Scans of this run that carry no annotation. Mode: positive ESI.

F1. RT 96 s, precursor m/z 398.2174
398.2202|47.5
396.2015|8.4
354.2301|2.5
239.1283|3.5
238.1050|3.3
234.0776|2.5
201.0986|2.3
177.0544|10.5
175.0772|7.5
174.0759|100.0
172.1031|3.0
171.0992|10.5
163.0768|2.7
159.1180|2.5
158.1172|2.6
151.0752|2.6
147.0453|2.6
132.0427|2.9
130.0856|25.1
127.0396|2.5
112.0759|10.0
95.0490|3.6

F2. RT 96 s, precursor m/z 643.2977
643.2960|100.0
641.2360|6.1
640.2458|9.7
625.1589|6.2
607.1665|7.3
599.2977|11.4
569.2906|5.6
541.1305|5.3
506.1339|5.4
505.1306|10.4
496.2508|5.1
479.1202|14.3
459.1025|5.8
360.2067|6.7
359.0801|8.0
325.1199|5.6
324.1075|5.1
316.0817|10.0
284.1185|5.5
259.0974|33.4
257.1703|5.1
240.1184|8.0
231.0393|5.2
229.0517|8.3
217.0437|7.8
208.1259|5.4
205.1191|4.9
193.0497|7.0
177.0513|15.9
172.0488|5.1
151.0390|19.7
147.0415|9.1
145.0252|6.0
123.0811|5.8
119.0689|5.0
112.0813|6.1

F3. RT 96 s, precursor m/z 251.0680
251.0695|100.0
239.0715|5.5
233.0217|5.0
231.0199|7.7
226.0352|5.5
224.1645|5.3
223.1791|5.6
204.1046|11.4
204.0747|5.0
195.0677|5.6
191.0714|7.1
179.0470|7.5
176.0682|4.5
175.1253|5.8
171.1178|4.9
163.1088|4.9
149.0573|4.7
146.9969|6.0
146.0490|6.0
145.0338|5.0
138.9647|5.0
135.1253|6.3
134.0451|6.6
129.0664|4.5
123.0425|5.3
121.0958|7.8
116.0536|5.2
113.0946|7.8
112.0776|5.3
107.0874|6.1
107.0498|7.8
104.0362|5.6
91.0555|5.0
87.0070|5.8
85.0260|4.7
81.0692|5.8

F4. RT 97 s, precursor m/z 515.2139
515.2139|100.0
513.2041|18.1
512.2310|4.8
512.1730|10.2
353.0857|9.3
351.1701|3.6
321.1510|7.1
305.0696|4.4
293.0644|16.1
265.1252|9.9
264.1230|25.3
259.0966|32.1
247.0567|6.1
245.0439|7.2
243.1055|8.1
238.0816|4.4
233.0440|3.7
229.0837|3.7
229.0464|4.4
228.0807|3.5
220.0939|6.6
217.0495|28.2
201.0943|3.3
196.0648|5.3
191.0361|5.0
177.0549|23.8
175.1160|23.0
160.0744|4.4
158.0927|9.3
147.0445|13.2
145.0267|6.6
119.0500|3.8
116.0696|3.7
112.0774|3.4
109.0295|4.0
85.0260|4.0

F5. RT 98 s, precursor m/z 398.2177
398.2176|67.9
396.1974|11.4
354.2318|3.9
278.0769|2.0
249.0604|2.1
239.1247|2.2
238.1072|4.1
237.1129|3.6
207.0673|2.7
177.0532|18.9
175.0813|5.9
174.0764|100.0
174.0417|3.0
171.0972|3.9
158.1190|2.0
154.0864|3.1
151.1105|2.8
137.0948|2.6
136.0763|3.1
136.0377|2.2
131.0879|2.2
131.0486|2.7
130.0851|36.9
127.0397|2.2
113.0581|2.5
112.0766|9.3
95.0485|3.5
81.0691|2.4

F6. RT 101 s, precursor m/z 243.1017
243.1013|100.0
231.0891|5.3
227.0938|2.9
215.0680|4.3
213.0567|2.9
211.0764|3.2
203.0701|2.7
201.0525|9.7
199.0364|4.0
197.0572|2.9
190.0564|7.2
189.0547|87.4
187.0753|2.6
187.0405|6.7
177.0531|4.3
175.0403|14.4
173.0632|6.2
165.0716|2.7
161.0612|3.2
159.0423|14.6
158.9969|4.4
153.0699|5.4
148.0501|3.4
147.0801|3.9
145.0685|2.9
145.0501|4.3
141.0686|3.3
132.0569|2.9
131.0493|29.6
127.0379|4.5
117.0694|2.7
115.0535|2.9
109.0302|3.9
86.0955|14.3
85.0281|3.1
83.0498|4.2

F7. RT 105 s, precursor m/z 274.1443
274.1448|100.0
257.1372|5.1
256.1344|32.7
241.1097|2.7
227.0884|2.0
226.0863|14.5
225.1109|1.4
224.1072|10.5
216.1019|2.8
203.0906|7.3
202.0866|50.2
198.0914|1.3
196.1097|1.1
186.0531|1.8
176.0724|2.3
174.0946|1.1
173.0777|3.4
172.0755|19.0
160.0751|1.4
144.0805|17.6
143.0703|1.3
131.0464|1.3
115.0544|2.1

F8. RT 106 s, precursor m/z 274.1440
274.1446|100.0
257.1358|7.3
256.1326|38.0
227.0879|2.7
226.0853|19.8
224.1071|6.3
216.0982|1.9
209.0818|1.3
203.0910|6.7
202.0861|63.7
200.0694|2.1
196.1126|1.7
190.0857|4.0
188.0696|1.6
186.0539|1.5
176.0696|2.0
173.0788|3.3
172.0755|28.4
160.0753|1.6
146.0942|1.5
144.0809|15.9
115.0539|1.7

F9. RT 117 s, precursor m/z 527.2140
527.2118|100.0
525.2808|4.3
525.1789|12.2
524.1771|8.7
443.1855|6.3
351.1660|28.8
333.1593|6.0
281.0763|7.9
278.1145|5.6
276.1216|4.5
274.0714|7.9
267.1016|8.1
265.0804|5.2
260.1004|12.0
259.1003|4.7
258.1126|9.9
255.1085|14.2
215.1280|4.6
209.0794|4.5
208.0654|4.1
204.0647|19.2
201.0933|4.3
196.0594|7.4
178.0556|5.8
177.0543|61.1
175.1180|6.2
175.0378|7.5
150.0552|8.3
149.0574|5.0
146.0313|4.9
145.0270|11.7
124.0383|6.4
117.0358|5.3
112.0875|6.2
99.0799|7.2
83.0484|4.6

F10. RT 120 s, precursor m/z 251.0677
251.0676|100.0
240.0743|11.6
234.1100|10.3
233.1144|24.5
232.0588|14.5
215.1023|13.5
209.1448|11.6
206.0837|12.9
203.1539|34.5
201.0403|11.9
199.0488|13.9
198.0779|11.0
195.0605|8.4
179.1159|10.3
176.0725|10.6
175.0806|9.7
175.0394|9.7
164.0661|7.7
159.1189|10.0
158.9981|12.3
147.0415|11.9
143.0821|10.6
130.9984|19.7
128.0432|22.3
127.0331|27.1
120.0776|21.9
113.0612|14.2
112.0762|12.6
111.0434|11.6
109.0325|10.0
102.0273|8.4
99.0431|9.0
91.0499|8.7
86.0325|10.0
85.0268|36.8
81.0316|10.6

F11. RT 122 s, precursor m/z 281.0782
281.0769|100.0
279.1729|16.7
279.1035|7.6
275.0527|7.0
271.0753|13.9
251.0870|8.7
245.1116|9.1
237.0294|8.2
228.0591|7.2
226.1419|7.2
221.1608|6.5
217.1203|6.3
205.0700|6.8
190.1310|8.5
189.0537|7.2
185.1003|6.8
180.0788|6.5
177.0525|22.4
167.0876|6.5
166.0900|6.8
165.0711|8.7
151.0398|9.3
149.0072|7.2
145.0256|6.3
142.0631|6.8
137.0662|10.1
134.0551|6.6
128.0730|6.5
121.0846|10.6
121.0290|8.3
120.0814|51.4
120.0435|6.5
117.0346|6.5
87.0987|22.8
86.0962|43.1
79.0579|6.5

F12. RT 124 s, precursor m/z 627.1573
625.2411|4.2
625.1804|16.4
608.1742|5.6
607.1662|12.5
505.1342|8.2
464.1256|4.3
463.1281|17.2
446.1166|7.4
445.1129|22.0
427.1037|14.9
409.0926|9.2
397.0913|10.3
391.0771|5.2
381.0985|7.9
379.0861|6.0
371.1697|8.6
368.0803|3.8
367.0825|12.9
353.1026|15.5
344.0880|7.5
343.0816|38.6
340.0906|3.6
339.0822|4.9
337.0709|4.0
328.0582|7.8
325.0700|6.2
324.0640|4.0
315.0808|3.8
314.0747|9.9
313.0714|44.6
304.0542|19.0
303.0497|100.0
301.0680|8.0
165.0182|7.0
151.0370|3.8
127.0404|4.5

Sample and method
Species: Citrus sinensis
Acquired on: maXis 4G
Preparation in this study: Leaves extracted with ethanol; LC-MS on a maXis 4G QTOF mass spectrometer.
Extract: ethanol
Material: leaf
Method: maXis 4G LC-MS
Project: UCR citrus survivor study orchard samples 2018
